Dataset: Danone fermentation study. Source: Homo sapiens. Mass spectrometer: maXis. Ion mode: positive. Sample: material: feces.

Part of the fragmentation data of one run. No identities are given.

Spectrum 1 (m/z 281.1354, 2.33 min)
99.0346 = 2
113.0611 = 3
123.0665 = 2
137.0559 = 2
139.0325 = 2
149.0592 = 3
151.9763 = 2
157.0628 = 2
163.1089 = 3
176.1262 = 3
177.0918 = 4
179.0084 = 2
179.1426 = 2
187.1142 = 2
189.0102 = 2
197.0162 = 4
203.0596 = 2
209.1100 = 2
215.0218 = 2
215.0416 = 2
220.0913 = 2
221.0907 = 2
223.1347 = 2
235.1383 = 2
239.0379 = 2
243.0923 = 3
251.1285 = 5
252.1109 = 2
252.8933 = 2
263.1719 = 2
264.2073 = 2
265.1417 = 14
275.1552 = 2
279.0869 = 4
279.1180 = 2
281.1367 = 100

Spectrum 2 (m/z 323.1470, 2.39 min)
85.0680 = 9
99.0451 = 7
102.0531 = 7
135.1189 = 7
171.0399 = 8
171.0830 = 7
178.0515 = 9
179.0002 = 10
181.0514 = 11
183.1180 = 13
187.0354 = 7
191.0911 = 9
198.9080 = 8
200.9928 = 8
207.0198 = 9
207.0557 = 7
215.0291 = 7
219.0623 = 9
223.0912 = 8
244.0427 = 12
249.0688 = 7
257.0838 = 10
260.0950 = 10
263.1171 = 8
265.0904 = 7
266.1355 = 10
267.1011 = 9
278.1237 = 12
280.1329 = 7
297.0838 = 12
305.1346 = 21
306.0390 = 8
306.6904 = 10
321.1259 = 14
321.1574 = 8
323.1487 = 100

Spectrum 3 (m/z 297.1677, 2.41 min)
85.0262 = 7
85.0673 = 10
116.0443 = 6
119.0826 = 5
133.0599 = 11
141.1270 = 6
142.0755 = 6
153.0913 = 6
154.0626 = 6
155.1058 = 9
174.9918 = 7
175.1157 = 5
178.0527 = 6
179.1268 = 6
181.0464 = 7
195.0180 = 6
196.0999 = 9
196.9803 = 6
197.0104 = 7
202.1066 = 6
211.1403 = 6
215.0202 = 11
216.0559 = 7
222.0995 = 11
230.0787 = 9
239.2391 = 6
240.0605 = 8
249.1511 = 6
277.0219 = 8
279.0374 = 6
279.1708 = 6
280.1989 = 8
282.1390 = 6
283.0900 = 6
295.1516 = 6
297.1666 = 100

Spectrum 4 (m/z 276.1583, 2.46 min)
90.9731 = 7
97.0734 = 8
98.0546 = 14
102.0899 = 10
103.0499 = 6
106.0363 = 7
114.1047 = 17
115.0969 = 9
119.0500 = 12
131.0038 = 7
131.1267 = 10
133.0568 = 8
142.9946 = 7
147.0784 = 7
157.1123 = 13
159.0468 = 9
159.0697 = 17
159.0986 = 8
171.0799 = 9
178.0836 = 14
181.1261 = 7
197.0132 = 7
201.0724 = 14
207.0821 = 7
209.0619 = 11
233.2279 = 9
235.0747 = 7
240.0919 = 9
242.1485 = 7
249.0761 = 13
260.0908 = 8
263.0735 = 15
264.0819 = 9
265.0835 = 7
272.0038 = 8
276.1603 = 100

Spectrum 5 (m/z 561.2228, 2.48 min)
195.0326 = 7
213.0436 = 19
231.0540 = 35
232.0577 = 5
249.0650 = 40
250.0679 = 4
387.1332 = 100
388.1363 = 16
389.1370 = 4
405.1441 = 7

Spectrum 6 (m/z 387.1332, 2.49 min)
79.0533 = 5
137.0559 = 4
141.0261 = 4
185.0507 = 5
189.0236 = 4
189.0949 = 6
190.0586 = 6
191.1500 = 4
195.0348 = 6
209.1609 = 4
211.0950 = 5
213.0432 = 26
215.0883 = 7
227.1646 = 4
229.1234 = 4
231.0542 = 59
233.0085 = 5
247.0258 = 5
247.0839 = 3
249.0640 = 73
250.0627 = 7
254.0689 = 5
267.0827 = 6
268.1363 = 4
277.1034 = 5
284.1401 = 4
301.1447 = 5
334.1013 = 4
335.0801 = 5
353.1735 = 5
367.1395 = 5
384.8144 = 4
385.0490 = 4
385.1498 = 12
385.2239 = 10
387.1340 = 100

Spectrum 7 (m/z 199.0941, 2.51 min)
85.0623 = 6
95.0857 = 15
105.0310 = 6
123.1126 = 7
124.0454 = 7
124.0721 = 6
125.0990 = 8
129.0741 = 7
138.9647 = 10
143.1082 = 19
144.9768 = 8
154.9782 = 7
166.0809 = 11
167.1119 = 9
172.9564 = 10
181.1211 = 7
188.0873 = 13
192.9909 = 6
197.0463 = 8
199.0912 = 100

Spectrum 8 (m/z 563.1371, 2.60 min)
123.0260 = 4
149.0582 = 5
153.0537 = 5
181.0493 = 12
213.0455 = 4
219.1027 = 6
220.0338 = 6
227.0885 = 5
228.9943 = 5
249.0714 = 4
249.1073 = 6
251.1291 = 8
261.1082 = 5
263.1221 = 4
267.1540 = 5
271.0601 = 6
282.0762 = 5
307.1049 = 4
307.1560 = 4
321.1306 = 10
322.1340 = 5
323.1458 = 19
325.1108 = 4
334.0886 = 4
337.0637 = 5
337.1037 = 28
339.1590 = 4
341.1770 = 4
342.1326 = 5
353.2082 = 7
365.0841 = 14
366.0848 = 5
405.0775 = 5
447.1129 = 5
561.2190 = 6
563.1417 = 100

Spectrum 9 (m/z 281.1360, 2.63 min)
80.0244 = 1
101.0665 = 2
121.1000 = 1
123.0443 = 6
132.9899 = 1
133.0997 = 2
139.0410 = 3
141.0837 = 1
145.1062 = 2
155.0198 = 1
155.1480 = 2
158.9963 = 1
163.0855 = 1
165.0877 = 6
173.0883 = 1
183.0943 = 2
187.1110 = 1
196.1469 = 1
201.1210 = 2
202.0113 = 1
202.0815 = 1
204.9945 = 2
205.0686 = 1
207.0983 = 2
212.9353 = 1
215.1095 = 2
219.1006 = 2
222.1008 = 2
223.0929 = 2
225.1165 = 2
257.0210 = 1
259.0418 = 1
261.0910 = 1
279.1220 = 2
281.1365 = 100

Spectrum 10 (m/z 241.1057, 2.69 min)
83.0456 = 4
85.0688 = 5
99.0441 = 11
107.0634 = 5
125.1095 = 7
126.0984 = 5
137.0977 = 8
140.0801 = 5
143.1037 = 11
149.0907 = 7
167.1018 = 4
177.1278 = 5
179.1052 = 5
181.0954 = 6
188.9299 = 9
199.0816 = 5
201.0421 = 4
206.1161 = 5
207.1002 = 4
210.0704 = 6
211.1302 = 4
216.9957 = 4
217.0378 = 4
219.9964 = 6
229.0679 = 4
239.1119 = 5
241.1031 = 100

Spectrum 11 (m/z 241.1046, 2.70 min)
99.0441 = 10
105.0366 = 4
119.0872 = 5
123.1181 = 4
125.0586 = 4
125.0956 = 14
135.0824 = 4
138.1000 = 4
143.1054 = 10
153.0947 = 6
158.1591 = 8
164.0880 = 6
165.0935 = 4
180.0799 = 6
181.0513 = 4
181.1158 = 4
188.9170 = 4
194.0321 = 3
195.0945 = 3
196.1477 = 6
199.9756 = 3
203.0614 = 5
207.1343 = 5
209.8997 = 4
210.0948 = 6
217.0789 = 3
221.0683 = 4
224.0989 = 4
225.1106 = 5
225.1572 = 8
239.1291 = 5
241.1057 = 100

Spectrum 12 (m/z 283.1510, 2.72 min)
80.0245 = 11
81.0659 = 7
95.0821 = 6
101.0607 = 8
109.0302 = 9
112.0224 = 9
112.0834 = 8
115.0750 = 7
123.0421 = 100
124.0460 = 9
133.0647 = 8
135.1109 = 8
141.0923 = 10
150.9814 = 6
156.0108 = 16
161.0125 = 7
167.0447 = 8
167.0650 = 24
167.1038 = 13
180.0155 = 8
181.0502 = 51
183.1081 = 7
185.1513 = 7
191.0798 = 8
207.0258 = 7
207.0964 = 9
210.0427 = 10
221.0882 = 10
225.1081 = 35
228.9175 = 9
242.0710 = 6
264.1042 = 8
265.1382 = 42
270.0465 = 10
281.1390 = 14
283.1530 = 97

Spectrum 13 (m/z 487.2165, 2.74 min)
103.0247 = 4
140.0617 = 4
153.1248 = 3
155.0426 = 4
157.0568 = 5
201.0082 = 3
209.0019 = 5
236.9839 = 3
240.0465 = 4
255.1366 = 4
261.1146 = 6
265.0302 = 3
265.1140 = 4
266.1350 = 4
275.1245 = 4
276.0177 = 5
283.1562 = 4
287.1332 = 4
291.1148 = 5
293.1118 = 4
296.0570 = 4
299.0627 = 3
302.0218 = 6
318.0731 = 4
335.0950 = 12
335.1402 = 5
337.1163 = 4
352.1914 = 4
370.0764 = 4
403.1848 = 5
416.1451 = 4
451.1382 = 4
472.5491 = 5
485.2035 = 5
485.2750 = 8
487.2100 = 100

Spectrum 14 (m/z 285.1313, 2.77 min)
85.0641 = 9
99.0398 = 8
108.0385 = 12
109.0656 = 10
111.0418 = 6
120.0808 = 7
125.0618 = 6
130.9658 = 6
135.0498 = 7
139.0015 = 7
156.0091 = 9
158.0304 = 7
165.0898 = 8
167.0249 = 8
169.0815 = 10
175.0685 = 7
185.1156 = 9
189.0730 = 6
198.0509 = 6
199.0880 = 8
200.9816 = 6
203.0098 = 8
205.0770 = 8
205.1174 = 9
209.0367 = 8
209.1005 = 6
211.1386 = 8
221.1311 = 6
225.1136 = 6
229.1242 = 11
238.0521 = 9
257.0677 = 6
272.0464 = 9
279.0214 = 7
283.1512 = 14
285.1322 = 100

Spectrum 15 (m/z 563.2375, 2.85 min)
209.0498 = 11
227.0599 = 17
228.0654 = 4
245.0704 = 49
263.0794 = 37
267.1554 = 9
285.1261 = 6
299.0906 = 5
301.0971 = 26
302.1021 = 6
319.1064 = 100
320.1099 = 13
337.1043 = 4
563.2374 = 89

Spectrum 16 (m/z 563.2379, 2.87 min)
86.0979 = 9
104.9923 = 12
160.0529 = 10
163.0419 = 10
189.0427 = 13
227.0605 = 30
245.0708 = 59
247.0955 = 100
249.0602 = 25
249.1048 = 21
263.0867 = 15
267.1591 = 36
282.1301 = 9
285.0842 = 11
286.1342 = 9
293.1334 = 11
307.1669 = 17
317.0692 = 12
317.1388 = 11
319.1089 = 66
321.1343 = 32
337.1054 = 30
338.1205 = 10
351.1793 = 10
353.0483 = 10
365.1403 = 14
389.2177 = 10
405.1299 = 10
409.0106 = 10
409.1619 = 9
427.1053 = 9
445.1862 = 30
446.1859 = 27
511.7968 = 11
518.2365 = 9
563.2393 = 93

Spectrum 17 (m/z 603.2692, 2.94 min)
209.0488 = 6
227.0594 = 16
245.0698 = 38
263.0804 = 46
415.1639 = 100
416.1688 = 22
433.1718 = 5

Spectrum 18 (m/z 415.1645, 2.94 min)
209.0497 = 12
227.0605 = 27
245.0688 = 88
246.0723 = 5
263.0794 = 80
264.0818 = 9
281.0926 = 6
413.2096 = 4
415.1655 = 100

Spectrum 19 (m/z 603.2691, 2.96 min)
227.0589 = 13
245.0695 = 31
263.0800 = 35
264.0831 = 4
415.1635 = 100
416.1678 = 20
433.1741 = 5

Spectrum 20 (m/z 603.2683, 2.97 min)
209.0485 = 4
227.0602 = 16
245.0691 = 28
263.0804 = 52
415.1648 = 100
416.1677 = 22
417.1682 = 4
433.1716 = 5

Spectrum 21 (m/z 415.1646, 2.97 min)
97.0688 = 6
121.0637 = 6
149.0618 = 7
167.0675 = 10
171.0356 = 9
173.0591 = 11
178.0628 = 7
179.0768 = 9
189.0376 = 9
203.0701 = 6
203.1456 = 6
205.0997 = 8
207.1430 = 7
209.0431 = 11
219.0729 = 7
221.1550 = 5
225.0652 = 6
227.0591 = 30
240.9784 = 6
245.0338 = 11
245.0698 = 24
261.0408 = 6
261.1268 = 6
263.0777 = 89
275.1215 = 5
309.1004 = 7
344.1199 = 8
353.0915 = 6
363.2577 = 6
397.0314 = 6
397.1762 = 9
413.1282 = 8
413.1819 = 12
413.2259 = 10
413.2879 = 6
415.1626 = 100

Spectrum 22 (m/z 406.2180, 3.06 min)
89.0598 = 16
112.0873 = 8
122.0661 = 8
141.0924 = 8
144.0778 = 7
153.1290 = 10
163.0331 = 6
164.0992 = 8
166.0902 = 11
170.9404 = 13
171.1412 = 6
177.1112 = 7
179.0755 = 8
188.1029 = 18
195.0088 = 8
199.1300 = 7
227.1117 = 6
237.0282 = 9
256.0597 = 7
257.0542 = 5
258.0948 = 8
271.0555 = 6
290.0460 = 6
293.0430 = 6
337.0678 = 6
337.1089 = 8
343.1270 = 6
370.2112 = 6
371.1622 = 8
374.1321 = 11
380.1477 = 6
391.2345 = 9
397.2669 = 6
403.7074 = 26
404.2254 = 17
406.2138 = 100

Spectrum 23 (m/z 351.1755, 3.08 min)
85.0296 = 5
126.0581 = 6
128.9887 = 6
129.0544 = 4
139.1157 = 7
143.0215 = 4
144.0664 = 3
165.0874 = 4
167.0700 = 10
178.9997 = 4
186.1480 = 5
192.0696 = 4
195.0992 = 4
205.1396 = 3
207.0934 = 4
211.1353 = 3
212.0711 = 4
223.0629 = 4
229.0562 = 6
231.0938 = 4
236.0715 = 4
237.0517 = 4
238.1665 = 3
242.0982 = 4
252.1359 = 4
258.0898 = 7
260.1124 = 4
267.0882 = 14
289.0744 = 10
301.0905 = 4
304.1729 = 8
333.1677 = 15
334.1529 = 4
349.1659 = 12
349.1945 = 19
351.1780 = 100

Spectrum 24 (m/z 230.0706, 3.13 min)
77.0387 = 4
105.0340 = 65
106.0379 = 7
149.0613 = 16
150.0629 = 19
160.9920 = 7
163.0281 = 7
179.0027 = 9
181.0359 = 7
197.0114 = 21
207.0568 = 7
212.0971 = 4
215.0219 = 27
216.0247 = 4
225.0639 = 5
230.0708 = 100

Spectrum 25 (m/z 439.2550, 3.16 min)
89.0612 = 41
131.9951 = 6
133.0852 = 28
144.0778 = 17
149.0605 = 10
155.0136 = 6
155.0756 = 6
155.0948 = 6
166.0910 = 11
177.0164 = 6
177.1132 = 6
199.1292 = 9
210.1160 = 12
211.0959 = 6
221.1327 = 8
228.9908 = 7
233.0789 = 100
249.0645 = 7
257.1100 = 7
283.0277 = 8
289.1440 = 6
302.1135 = 9
325.0580 = 7
328.1169 = 10
334.0981 = 13
338.1244 = 6
353.8253 = 7
356.1343 = 8
362.9639 = 8
407.2132 = 6
417.2487 = 6
437.1264 = 7
437.2148 = 19
437.2540 = 54
439.2589 = 13

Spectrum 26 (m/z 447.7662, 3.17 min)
89.0579 = 56
119.0973 = 32
133.0850 = 62
149.0178 = 27
159.0898 = 30
166.0889 = 28
177.1142 = 61
186.0720 = 29
187.1087 = 26
199.1105 = 29
200.2225 = 41
201.0102 = 25
203.1490 = 25
207.1007 = 25
214.9973 = 25
218.0347 = 25
233.0809 = 35
243.1568 = 25
249.0556 = 26
251.1858 = 30
263.0624 = 25
280.1481 = 30
285.1517 = 45
290.1290 = 28
353.0861 = 28
356.1344 = 30
369.1485 = 25
391.0748 = 25
393.2006 = 31
395.7332 = 26
405.1339 = 36
411.2276 = 27
428.2652 = 100
433.2557 = 25
439.2448 = 46
439.7540 = 45

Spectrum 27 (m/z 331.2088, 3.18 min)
105.0350 = 4
149.0599 = 100
150.0625 = 5
151.0843 = 4
190.0990 = 4
225.1137 = 5
301.1299 = 5
329.1279 = 4
329.1930 = 9
331.2099 = 92

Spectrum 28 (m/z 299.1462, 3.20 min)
83.0470 = 3
98.0600 = 4
105.0355 = 6
125.0592 = 5
125.0975 = 5
135.0423 = 4
143.0445 = 4
154.0908 = 4
157.0795 = 3
161.0827 = 4
171.0480 = 3
179.0878 = 5
183.0582 = 3
183.1047 = 3
200.0720 = 5
205.0817 = 3
207.0752 = 4
217.0173 = 4
219.1516 = 4
223.1410 = 4
229.1301 = 5
247.0850 = 4
259.0829 = 4
262.1156 = 3
264.2132 = 4
265.1393 = 8
270.1307 = 3
271.0152 = 5
281.1672 = 4
282.1741 = 4
283.0974 = 4
283.1524 = 11
289.1228 = 3
290.1167 = 8
297.1790 = 5
299.1489 = 100

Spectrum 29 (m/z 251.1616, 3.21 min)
125.0558 = 5
129.0642 = 11
177.0589 = 9
188.1047 = 4
190.9653 = 6
192.0881 = 4
195.0941 = 7
202.1381 = 9
209.0721 = 4
213.0252 = 6
215.1087 = 5
217.0710 = 5
220.0997 = 9
226.9516 = 5
227.9975 = 6
241.1257 = 5
241.3013 = 7
247.0841 = 5
251.1620 = 100

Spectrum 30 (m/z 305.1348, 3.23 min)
112.0536 = 5
113.0638 = 7
128.0414 = 3
129.0753 = 6
135.0801 = 3
140.0712 = 2
141.0889 = 4
146.0722 = 4
149.0599 = 5
151.1523 = 4
164.0777 = 3
165.0888 = 3
183.1181 = 4
193.0073 = 3
209.1414 = 5
212.1072 = 4
213.1025 = 3
215.0609 = 3
219.0663 = 3
235.1687 = 3
237.0993 = 3
245.0725 = 8
247.0630 = 2
250.1850 = 3
259.1206 = 4
263.0760 = 4
268.0824 = 4
269.1380 = 3
270.1768 = 3
271.1259 = 3
281.8650 = 5
285.0561 = 3
285.1717 = 3
303.1054 = 3
303.2111 = 3
305.1318 = 100

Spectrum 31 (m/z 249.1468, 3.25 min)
105.0305 = 5
124.0889 = 2
129.0512 = 3
139.0747 = 3
156.0995 = 4
157.0622 = 3
157.1029 = 3
174.9916 = 2
179.0481 = 2
181.0150 = 2
181.0699 = 6
184.0748 = 4
189.1146 = 4
191.0617 = 3
201.1147 = 4
201.1908 = 2
203.0735 = 2
209.0689 = 8
215.0192 = 10
232.1084 = 3
233.1041 = 3
236.1170 = 4
241.0730 = 4
247.0838 = 3
249.1451 = 100

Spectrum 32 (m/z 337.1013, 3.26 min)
146.0950 = 1
160.9958 = 1
179.0819 = 1
183.1324 = 1
221.0769 = 1
257.1248 = 2
285.1172 = 1
288.0293 = 1
295.0954 = 1
303.1371 = 1
305.0593 = 1
319.9590 = 1
335.1813 = 16
337.1045 = 100

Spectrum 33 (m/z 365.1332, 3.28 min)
84.9597 = 2
95.0408 = 2
105.0455 = 2
109.0659 = 1
125.0956 = 1
138.0596 = 1
150.0753 = 2
155.1093 = 1
166.1816 = 2
185.0772 = 2
188.0237 = 2
189.1269 = 2
199.1053 = 2
201.0437 = 3
202.0786 = 2
210.0224 = 2
215.0742 = 1
231.1132 = 2
233.0668 = 2
234.8563 = 2
243.0947 = 2
251.1263 = 3
266.0226 = 1
267.7009 = 1
269.0680 = 1
272.1034 = 2
313.0296 = 1
317.0272 = 1
346.2003 = 2
347.1849 = 3
349.2012 = 3
361.1458 = 1
363.1399 = 2
363.1747 = 3
363.2147 = 3
365.1372 = 100

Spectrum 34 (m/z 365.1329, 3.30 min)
131.0871 = 1
149.0203 = 1
151.0989 = 1
156.0705 = 2
163.0354 = 1
163.0724 = 1
173.0918 = 1
179.0002 = 1
183.0974 = 1
187.0692 = 1
189.9917 = 1
194.9915 = 1
201.0799 = 1
205.0841 = 1
213.0769 = 1
222.0172 = 1
223.1342 = 1
227.0371 = 1
230.0701 = 1
231.1040 = 1
243.1027 = 1
249.1131 = 1
251.1244 = 3
265.9727 = 1
271.1173 = 1
277.1901 = 1
285.1195 = 1
291.1874 = 2
300.9272 = 2
311.1736 = 1
338.9831 = 1
343.2443 = 1
347.1774 = 2
349.1974 = 3
363.1771 = 9
365.1366 = 100

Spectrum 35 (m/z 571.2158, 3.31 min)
115.0560 = 7
127.1209 = 7
131.1127 = 11
165.0936 = 7
199.0405 = 10
207.9897 = 9
220.8872 = 9
233.0771 = 10
237.0445 = 7
241.0474 = 9
241.0724 = 7
249.1421 = 11
252.2031 = 8
253.1544 = 8
256.1338 = 8
257.0661 = 7
259.0497 = 8
271.1965 = 9
280.1442 = 7
283.0351 = 7
333.1659 = 8
337.1053 = 27
341.0948 = 14
349.2024 = 12
357.1305 = 7
365.1412 = 18
368.0755 = 7
381.0268 = 8
413.2695 = 7
431.6749 = 8
510.2709 = 12
556.2941 = 9
568.3047 = 12
569.2324 = 7
569.3027 = 7
571.2140 = 100

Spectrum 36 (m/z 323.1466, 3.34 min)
110.1049 = 2
121.0641 = 2
121.0999 = 3
137.0396 = 2
137.0896 = 6
150.0784 = 4
175.0542 = 3
178.0854 = 3
179.0620 = 2
183.1064 = 3
195.1153 = 4
207.0204 = 3
207.1010 = 3
215.0196 = 3
216.0225 = 2
220.9920 = 3
221.0805 = 4
225.1381 = 3
235.0828 = 4
238.0433 = 4
247.1306 = 4
249.1804 = 3
264.0960 = 3
265.0364 = 6
269.0901 = 2
274.0604 = 3
292.1548 = 4
300.0436 = 3
301.0637 = 3
302.9828 = 2
305.1434 = 3
305.2273 = 3
321.0983 = 3
321.1317 = 6
321.1693 = 14
323.1471 = 100

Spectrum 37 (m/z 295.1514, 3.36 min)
107.0869 = 4
127.0751 = 7
128.0631 = 5
134.0950 = 6
145.1030 = 6
147.0316 = 5
149.0800 = 5
149.0976 = 4
155.1096 = 4
157.0974 = 7
162.0659 = 6
174.1632 = 10
183.1351 = 4
185.1068 = 7
195.0934 = 6
197.1357 = 5
199.1053 = 5
200.0403 = 6
209.0920 = 5
215.0189 = 13
217.0389 = 5
225.0934 = 5
241.1588 = 4
248.0982 = 4
255.0540 = 4
267.0722 = 5
274.1269 = 4
277.0632 = 5
277.1144 = 4
277.1607 = 5
278.0775 = 4
285.0791 = 6
293.0992 = 7
293.1359 = 7
293.1719 = 14
295.1514 = 100

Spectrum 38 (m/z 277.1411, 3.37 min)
105.0283 = 4
123.0425 = 6
124.9912 = 5
129.0088 = 5
133.0613 = 5
134.0556 = 5
143.0052 = 7
168.0491 = 6
175.9994 = 4
183.0998 = 5
185.0480 = 4
203.1242 = 4
205.0874 = 3
206.0715 = 8
206.1281 = 5
213.0759 = 8
215.0189 = 5
220.0686 = 6
225.1421 = 3
227.9458 = 5
235.0897 = 4
235.1747 = 5
241.0732 = 5
243.1046 = 4
253.1012 = 4
257.1028 = 3
259.0446 = 5
260.1472 = 5
277.1387 = 100

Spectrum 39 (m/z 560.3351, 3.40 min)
89.0586 = 17
102.0670 = 6
111.0735 = 8
124.0794 = 10
133.0849 = 45
135.0496 = 6
163.1046 = 6
169.0549 = 6
177.1119 = 11
206.1631 = 6
207.0955 = 6
221.1315 = 14
233.0816 = 9
249.1467 = 19
259.0692 = 8
261.1131 = 9
265.1170 = 7
273.0193 = 9
303.0849 = 8
315.1196 = 10
324.0744 = 6
335.1780 = 8
337.0602 = 9
337.1049 = 100
338.1136 = 23
349.1684 = 7
354.1245 = 7
363.0744 = 6
378.0683 = 7
408.1751 = 6
416.9821 = 5
464.2253 = 7
472.1314 = 6
475.0971 = 6
495.1755 = 6
527.5848 = 6

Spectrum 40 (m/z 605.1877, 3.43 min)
127.0747 = 11
131.0707 = 11
160.9934 = 11
188.1025 = 15
232.0603 = 11
236.0710 = 10
253.0637 = 12
261.1102 = 28
289.1042 = 24
291.1559 = 13
299.0701 = 10
313.1036 = 13
331.1278 = 11
337.1029 = 36
338.1162 = 19
340.1848 = 12
348.6830 = 17
363.1939 = 10
365.1337 = 34
366.1267 = 24
386.1507 = 12
396.0388 = 10
397.1260 = 11
402.0984 = 10
409.0230 = 10
423.0038 = 10
427.1285 = 10
431.1935 = 13
459.1209 = 12
493.1093 = 11
493.1419 = 12
549.2220 = 10
601.8489 = 23
602.3562 = 14
603.3639 = 12
605.1876 = 100
